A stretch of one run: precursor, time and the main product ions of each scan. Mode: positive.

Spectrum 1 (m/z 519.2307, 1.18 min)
strong (>30%): 259.1158 261.1241
medium (5-30%): 70.0644 136.0754 260.1191 283.1047
weak (<5%): 107.0491 155.0828

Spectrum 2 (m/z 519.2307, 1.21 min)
strong (>30%): 259.1158 261.1235
medium (5-30%): 136.0765 257.0927 260.1188 262.1282 283.1055
weak (<5%): 107.0502

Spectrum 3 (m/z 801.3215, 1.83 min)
strong (>30%): 280.0976
medium (5-30%): 281.0984 283.1054 299.0708 317.0816 335.0913 345.0770 363.0865 410.1543 410.6560 540.2124 540.7147 541.2019 605.1927
weak (<5%): 261.1249 346.0785 411.1595 606.1954

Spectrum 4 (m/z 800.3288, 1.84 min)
strong (>30%): 280.0972
medium (5-30%): 281.0992 283.1058 345.0764 363.0891 410.1541 540.2112 540.7137 541.2100 605.1895
weak (<5%): 410.6553 606.1946

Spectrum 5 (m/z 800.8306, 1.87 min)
strong (>30%): 280.0974
medium (5-30%): 281.1000 283.1056 345.0757 410.1551 540.2113 540.7126 541.2145
weak (<5%): 282.0922 346.0793 363.0866 410.6567 605.1902

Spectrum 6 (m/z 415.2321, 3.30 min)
strong (>30%): 233.1263
medium (5-30%): 205.0947 234.1305 239.0796 251.1374
weak (<5%): 206.1002 223.1057

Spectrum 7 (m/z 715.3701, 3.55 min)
strong (>30%): 295.0963 313.1078 331.1179 505.2333
medium (5-30%): 267.1023 285.1155 296.0999 314.1087 332.1224 506.2360 523.2431 524.2475
weak (<5%): 249.0926

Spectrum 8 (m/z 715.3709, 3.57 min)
strong (>30%): 295.0964 313.1067 331.1183 505.2329
medium (5-30%): 249.0913 267.1026 296.1009 314.1111 332.1212 506.2369 523.2421 524.2477
weak (<5%): 84.9592 285.1116 507.2353

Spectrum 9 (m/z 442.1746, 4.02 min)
strong (>30%): 198.0535 233.1268 267.1117
medium (5-30%): 199.0571 199.1316 211.1436 245.1286 268.1154

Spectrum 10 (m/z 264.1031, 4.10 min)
strong (>30%): 264.1031
medium (5-30%): 70.0647 91.0545 120.0818 138.0574 160.0529 169.0571 199.0633 219.0924 245.1273
weak (<5%): 262.0988

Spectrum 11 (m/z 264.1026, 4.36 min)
strong (>30%): 264.1030
medium (5-30%): 70.0651 91.0546 120.0813 138.0585 160.0526 169.0577 199.0644 245.1283

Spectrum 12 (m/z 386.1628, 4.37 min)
strong (>30%): 264.1021
medium (5-30%): 120.0799 140.0694 245.1286 265.1053 283.0763 301.0838 319.0953

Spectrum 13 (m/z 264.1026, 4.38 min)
strong (>30%): 264.1025
medium (5-30%): 70.0653 91.0541 120.0810 138.0573 142.0411 151.0473 153.0660 154.0743 160.0519 169.0574 199.0636 245.1282
weak (<5%): 177.0219

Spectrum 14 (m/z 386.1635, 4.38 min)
strong (>30%): 264.1025
medium (5-30%): 120.0804 140.0688 245.1314 283.0757 301.0863 319.0975

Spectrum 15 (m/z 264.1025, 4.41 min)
strong (>30%): 264.1027
medium (5-30%): 70.0656 91.0542 120.0809 138.0571 142.0403 154.0748 160.0528 169.0583 199.0640 245.1282
weak (<5%): 129.0536

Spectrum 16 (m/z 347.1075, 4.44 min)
strong (>30%): 347.1070
medium (5-30%): 139.0844
weak (<5%): 196.0948

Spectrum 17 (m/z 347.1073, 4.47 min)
strong (>30%): 347.1070
medium (5-30%): 139.0848
weak (<5%): 196.0946 217.0438

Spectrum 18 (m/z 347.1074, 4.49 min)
strong (>30%): 347.1077
medium (5-30%): 139.0848
weak (<5%): 196.0947

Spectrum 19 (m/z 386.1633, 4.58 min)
strong (>30%): 264.1019
medium (5-30%): 120.0809 245.1294 265.1035 283.0754 301.0865 319.0967
weak (<5%): 70.0654 140.0683 154.0742 160.0533 201.1377 217.1331 228.0816

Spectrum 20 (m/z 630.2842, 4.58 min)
strong (>30%): 264.1022
medium (5-30%): 265.1051 386.1627 386.6646
weak (<5%): 245.1291 387.1656 389.1721 508.2238

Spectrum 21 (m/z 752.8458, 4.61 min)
strong (>30%): 264.1024
medium (5-30%): 265.1046 386.1631 386.6639 508.2224 508.7239
weak (<5%): 266.0991 509.2252

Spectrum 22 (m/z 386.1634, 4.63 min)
strong (>30%): 264.1025
medium (5-30%): 120.0807 245.1288 265.1048 283.0754 301.0867 319.0968
weak (<5%): 70.0646 140.0682 154.0732 160.0542 169.0569 217.1325 227.0774 284.0798

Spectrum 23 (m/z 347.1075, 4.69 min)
strong (>30%): 347.1074
medium (5-30%): 139.0848
weak (<5%): 196.0943

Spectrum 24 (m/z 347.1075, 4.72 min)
strong (>30%): 347.1067
medium (5-30%): 139.0845
weak (<5%): 196.0952

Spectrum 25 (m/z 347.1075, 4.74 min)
strong (>30%): 347.1069
medium (5-30%): 139.0844
weak (<5%): 196.0942

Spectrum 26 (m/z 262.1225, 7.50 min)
strong (>30%): 262.1234
medium (5-30%): 130.0657 184.0762
weak (<5%): 247.0997

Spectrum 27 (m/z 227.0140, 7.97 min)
strong (>30%): 173.0836
medium (5-30%): 144.0442 144.0804 184.0749 186.0914

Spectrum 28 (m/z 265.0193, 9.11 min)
strong (>30%): 178.0057
medium (5-30%): 88.0215 179.0098 180.0033 265.0201

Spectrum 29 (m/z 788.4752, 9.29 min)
strong (>30%): 278.1507
medium (5-30%): 279.1541 533.3113 534.3146
weak (<5%): 296.1618

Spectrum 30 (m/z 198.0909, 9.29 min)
strong (>30%): 183.0671 196.0752 198.0907
medium (5-30%): 154.0652 184.0732
weak (<5%): 155.0721 156.0798 167.0729 168.0805 170.0959 180.0798

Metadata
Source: Burkholderia
Acquired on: impact
Preparation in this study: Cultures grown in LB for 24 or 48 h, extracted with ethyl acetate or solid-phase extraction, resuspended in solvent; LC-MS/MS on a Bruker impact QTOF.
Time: 48 h
Strain: Burkholderia ambifaria H14274
Extract: ethyl acetate
Treatment: untreated control
Medium: LB
Title: Burkholderia trimethoprim LB
